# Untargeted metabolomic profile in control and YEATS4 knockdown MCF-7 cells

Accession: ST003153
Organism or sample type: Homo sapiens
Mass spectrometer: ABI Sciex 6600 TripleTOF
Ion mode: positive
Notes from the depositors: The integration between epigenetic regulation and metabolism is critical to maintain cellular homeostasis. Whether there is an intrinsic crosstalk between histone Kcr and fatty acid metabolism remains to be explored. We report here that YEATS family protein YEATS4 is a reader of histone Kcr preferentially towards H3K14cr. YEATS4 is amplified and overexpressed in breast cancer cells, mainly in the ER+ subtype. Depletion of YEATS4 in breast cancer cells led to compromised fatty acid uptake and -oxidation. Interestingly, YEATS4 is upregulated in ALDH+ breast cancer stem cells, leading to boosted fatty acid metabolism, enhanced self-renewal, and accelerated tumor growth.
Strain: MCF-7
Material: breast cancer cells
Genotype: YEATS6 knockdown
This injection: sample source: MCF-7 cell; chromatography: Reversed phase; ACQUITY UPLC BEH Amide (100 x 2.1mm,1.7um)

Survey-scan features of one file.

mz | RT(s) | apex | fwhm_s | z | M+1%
1184.839 | 466 | 1.5e3 | 4 | 2 | 139
399.364 | 466 | 1.4e3 | 4 | - | -
973.266 | 466 | 1.4e3 | 4 | - | -
878.689 | 466 | 1.3e4 | 7 | - | -
680.371 | 466 | 2.3e3 | 4 | 2 | 70
1058.024 | 466 | 1.8e3 | 3 | - | -
634.142 | 466 | 1.8e3 | 5 | - | -
633.113 | 466 | 1.6e3 | 6 | - | -
1053.823 | 467 | 1.0e4 | 9 | - | -
1054.429 | 467 | 8.7e3 | 7 | - | -
1058.425 | 467 | 4.2e3 | 2 | - | -
1058.226 | 467 | 2.9e3 | 3 | - | -
320.008 | 467 | 2.7e3 | 7 | - | -
247.101 | 467 | 2.6e3 | 6 | - | -
1184.678 | 467 | 2.4e3 | 4 | - | -
848.755 | 467 | 2.0e3 | 2 | 1 | 54
689.244 | 467 | 1.5e3 | 4 | - | -
244.046 | 467 | 1.5e3 | 6 | - | -
1054.230 | 468 | 1.0e4 | 8 | - | -
915.212 | 468 | 4.7e3 | 3 | - | -
340.041 | 468 | 3.6e3 | 7 | - | -
1058.622 | 468 | 3.3e3 | 5 | - | -
582.187 | 468 | 2.5e3 | 5 | - | -
766.098 | 468 | 2.2e3 | 7 | - | -
291.597 | 468 | 1.6e3 | 3 | - | -
235.100 | 468 | 1.5e3 | 16 | - | -
640.069 | 468 | 1.5e3 | 6 | - | -
667.257 | 468 | 1.5e3 | 4 | - | -
878.523 | 468 | 1.3e4 | 6 | - | -
1053.623 | 468 | 1.0e4 | 7 | 1 | 71
372.560 | 468 | 7.6e3 | 6 | 2 | 32
625.043 | 468 | 2.9e3 | 4 | 3 | 92
927.191 | 468 | 2.1e3 | 7 | - | -
684.289 | 468 | 1.8e3 | 4 | - | -
879.032 | 468 | 1.7e3 | 7 | - | -
130.054 | 469 | 1.5e4 | 3 | - | -
878.356 | 469 | 1.0e4 | 6 | - | -
355.087 | 469 | 9.1e3 | 4 | - | -
275.579 | 469 | 7.5e3 | 4 | - | -
326.071 | 469 | 6.2e3 | 3 | - | -
179.055 | 469 | 5.2e3 | 11 | - | -
818.240 | 469 | 4.9e3 | 6 | - | -
269.578 | 469 | 4.8e3 | 2 | - | -
1053.428 | 469 | 4.7e3 | 5 | - | -
652.133 | 469 | 2.4e3 | 7 | - | -
622.059 | 469 | 1.9e3 | 6 | - | -
938.002 | 469 | 1.9e3 | 4 | 2 | 70
604.047 | 469 | 1.8e3 | 7 | - | -
1040.234 | 469 | 1.8e3 | 4 | - | -
676.101 | 469 | 1.7e3 | 5 | - | -
937.562 | 469 | 1.6e3 | 2 | - | -
357.088 | 469 | 1.5e3 | 2 | - | -
308.595 | 470 | 1.1e4 | 4 | - | -
651.138 | 470 | 9.1e3 | 4 | - | -
669.102 | 470 | 8.4e3 | 5 | 1 | 36
550.149 | 470 | 4.9e3 | 5 | 1 | 32
1057.695 | 470 | 4.5e3 | 2 | - | -
1054.829 | 470 | 4.3e3 | 2 | - | -
665.145 | 470 | 3.5e3 | 24 | - | -
749.111 | 470 | 3.0e3 | 6 | 1 | 42
1001.201 | 470 | 2.5e3 | 4 | - | -
595.172 | 470 | 2.2e3 | 4 | - | -
224.087 | 470 | 1.5e3 | 11 | - | -
878.190 | 470 | 8.4e3 | 8 | - | -
645.327 | 470 | 5.4e3 | 2 | 1 | 34
1057.823 | 470 | 4.8e3 | 4 | - | -
647.170 | 470 | 3.4e3 | 5 | - | -
653.141 | 470 | 2.4e3 | 4 | - | -
670.210 | 470 | 2.1e3 | 5 | - | -
565.157 | 470 | 2.0e3 | 8 | - | -
688.087 | 470 | 1.8e3 | 4 | - | -
834.213 | 470 | 1.7e3 | 8 | - | -
815.982 | 470 | 1.6e3 | 4 | - | -
878.020 | 470 | 1.4e3 | 9 | - | -
578.344 | 471 | 3.3e3 | 2 | - | -
335.080 | 471 | 3.0e3 | 4 | - | -
544.321 | 471 | 3.0e3 | 2 | - | -
542.087 | 471 | 1.9e3 | 4 | - | -
325.058 | 471 | 1.8e3 | 13 | - | -
866.508 | 471 | 1.5e3 | 2 | - | -
893.497 | 471 | 3.9e3 | 2 | - | -
579.199 | 471 | 2.3e3 | 4 | - | -
243.081 | 471 | 2.2e3 | 8 | - | -
509.028 | 471 | 1.9e3 | 4 | - | -
603.362 | 471 | 1.8e3 | 8 | - | -
349.090 | 471 | 1.7e3 | 7 | - | -
878.864 | 472 | 4.8e3 | 3 | - | -
568.160 | 472 | 3.2e3 | 9 | - | -
158.956 | 472 | 2.9e3 | 25 | - | -
657.150 | 472 | 2.5e3 | 6 | - | -
332.573 | 472 | 2.4e3 | 11 | - | -
306.087 | 472 | 2.2e3 | 16 | - | -
126.006 | 472 | 2.1e3 | 4 | - | -
342.036 | 472 | 2.0e3 | 9 | - | -
120.105 | 472 | 1.7e3 | 18 | - | -
819.242 | 472 | 1.6e3 | 10 | - | -
1091.893 | 473 | 9.5e3 | 2 | - | -
1092.033 | 473 | 7.2e3 | 3 | - | -
849.914 | 473 | 5.9e3 | 2 | - | -
1094.363 | 473 | 4.7e3 | 2 | - | -
1094.568 | 473 | 4.3e3 | 3 | - | -
1095.181 | 473 | 3.5e3 | 3 | - | -
565.163 | 473 | 2.8e3 | 10 | - | -
764.928 | 473 | 2.7e3 | 3 | - | -
1093.960 | 473 | 2.5e3 | 4 | - | -
134.032 | 473 | 2.3e3 | 9 | - | -
1094.763 | 473 | 2.2e3 | 3 | - | -
266.075 | 473 | 1.9e3 | 16 | - | -
284.041 | 473 | 1.7e3 | 10 | - | -
1000.427 | 473 | 1.4e3 | 4 | - | -
955.408 | 473 | 1.5e4 | 3 | 2 | 139
1092.320 | 473 | 9.8e3 | 3 | - | -
1092.179 | 473 | 8.8e3 | 3 | - | -
849.695 | 473 | 8.8e3 | 3 | - | -
849.809 | 473 | 8.7e3 | 3 | - | -
955.282 | 473 | 8.4e3 | 2 | - | -
956.166 | 473 | 6.7e3 | 3 | - | -
1091.743 | 473 | 6.7e3 | 3 | - | -
1092.464 | 473 | 3.6e3 | 3 | - | -
993.537 | 473 | 3.3e3 | 3 | 2 | 63
102.935 | 473 | 2.3e3 | 5 | - | -
244.053 | 473 | 1.7e3 | 4 | - | -
394.101 | 474 | 1.2e4 | 7 | 1 | 22
264.057 | 474 | 8.6e3 | 28 | - | -
1073.240 | 474 | 6.2e3 | 7 | 1 | 51
628.373 | 474 | 5.8e3 | 3 | 2 | 60
624.350 | 474 | 5.2e3 | 3 | - | -
936.011 | 474 | 3.2e3 | 3 | 2 | 101
684.232 | 474 | 1.4e3 | 16 | - | -
814.787 | 475 | 1.1e4 | 3 | 3 | 114
874.304 | 475 | 5.7e3 | 3 | 2 | 89
601.360 | 475 | 1.0e4 | 9 | 1 | 49
537.120 | 475 | 1.0e4 | 6 | 2 | 33
941.519 | 475 | 1.0e4 | 3 | - | -
1157.410 | 475 | 8.0e3 | 3 | 1 | 44
941.401 | 475 | 6.5e3 | 3 | - | -
942.031 | 475 | 4.1e3 | 6 | - | -
941.265 | 475 | 3.7e3 | 4 | - | -
698.420 | 475 | 2.7e3 | 4 | - | -
542.092 | 475 | 1.8e3 | 10 | - | -
335.076 | 475 | 1.4e3 | 16 | - | -
941.648 | 476 | 7.0e3 | 3 | - | -
1102.500 | 476 | 2.7e3 | 3 | - | -
322.087 | 476 | 2.4e3 | 17 | 1 | 28
245.067 | 476 | 2.2e3 | 24 | - | -
629.177 | 476 | 1.9e3 | 5 | - | -
637.839 | 476 | 1.4e4 | 3 | 2 | 69
309.106 | 476 | 4.2e3 | 30 | - | -
958.466 | 476 | 2.2e3 | 5 | 2 | 80
422.053 | 476 | 1.9e3 | 11 | - | -
1063.565 | 476 | 1.5e3 | 3 | - | -
927.518 | 477 | 1.1e4 | 4 | - | -
896.153 | 477 | 9.7e3 | 3 | 3 | 199
742.228 | 477 | 3.8e3 | 3 | - | -
612.151 | 477 | 3.0e3 | 11 | - | -
330.088 | 477 | 1.8e3 | 9 | - | -
538.123 | 477 | 1.5e3 | 5 | - | -
548.111 | 477 | 1.4e3 | 7 | - | -
927.134 | 478 | 1.3e4 | 3 | 2 | 88
890.498 | 478 | 1.3e4 | 3 | - | -
1059.866 | 478 | 9.9e3 | 3 | - | -
1059.581 | 478 | 8.9e3 | 3 | - | -
1059.727 | 478 | 6.5e3 | 3 | - | -
824.565 | 478 | 5.8e3 | 3 | - | -
1059.439 | 478 | 4.9e3 | 3 | - | -
927.884 | 478 | 4.7e3 | 2 | - | -
920.385 | 478 | 4.6e3 | 3 | - | -
742.108 | 478 | 4.5e3 | 3 | - | -
286.098 | 478 | 4.4e3 | 26 | - | -
606.100 | 478 | 3.4e3 | 3 | - | -
698.414 | 478 | 2.8e3 | 6 | - | -
345.091 | 478 | 2.5e3 | 8 | - | -
349.086 | 478 | 2.1e3 | 22 | - | -
929.480 | 478 | 1.7e3 | 4 | - | -
775.240 | 478 | 1.5e3 | 4 | - | -
1060.292 | 478 | 1.4e3 | 3 | - | -
526.689 | 478 | 1.0e4 | 3 | - | -
180.094 | 478 | 3.8e3 | 3 | - | -
992.409 | 478 | 2.7e3 | 3 | 1 | 73
925.468 | 478 | 2.5e3 | 4 | - | -
797.835 | 478 | 2.1e3 | 3 | - | -
530.001 | 478 | 1.7e3 | 9 | - | -
932.176 | 479 | 1.0e4 | 3 | - | -
925.079 | 479 | 7.0e3 | 3 | - | -
924.883 | 479 | 5.4e3 | 3 | - | -
661.197 | 479 | 4.2e3 | 3 | - | -
771.231 | 479 | 3.3e3 | 3 | - | -
888.155 | 479 | 2.9e3 | 3 | - | -
932.846 | 479 | 2.2e3 | 3 | - | -
874.143 | 479 | 2.0e3 | 3 | - | -
369.157 | 479 | 1.9e3 | 5 | - | -
925.673 | 479 | 1.7e3 | 3 | - | -
780.095 | 480 | 7.1e3 | 3 | - | -
771.063 | 480 | 5.3e3 | 3 | 3 | 87
1110.479 | 480 | 5.3e3 | 3 | - | -
183.521 | 480 | 5.2e3 | 8 | - | -
932.510 | 480 | 5.2e3 | 4 | - | -
925.284 | 480 | 5.0e3 | 3 | - | -
873.551 | 480 | 4.5e3 | 3 | 1 | 81
974.288 | 480 | 3.8e3 | 6 | - | -
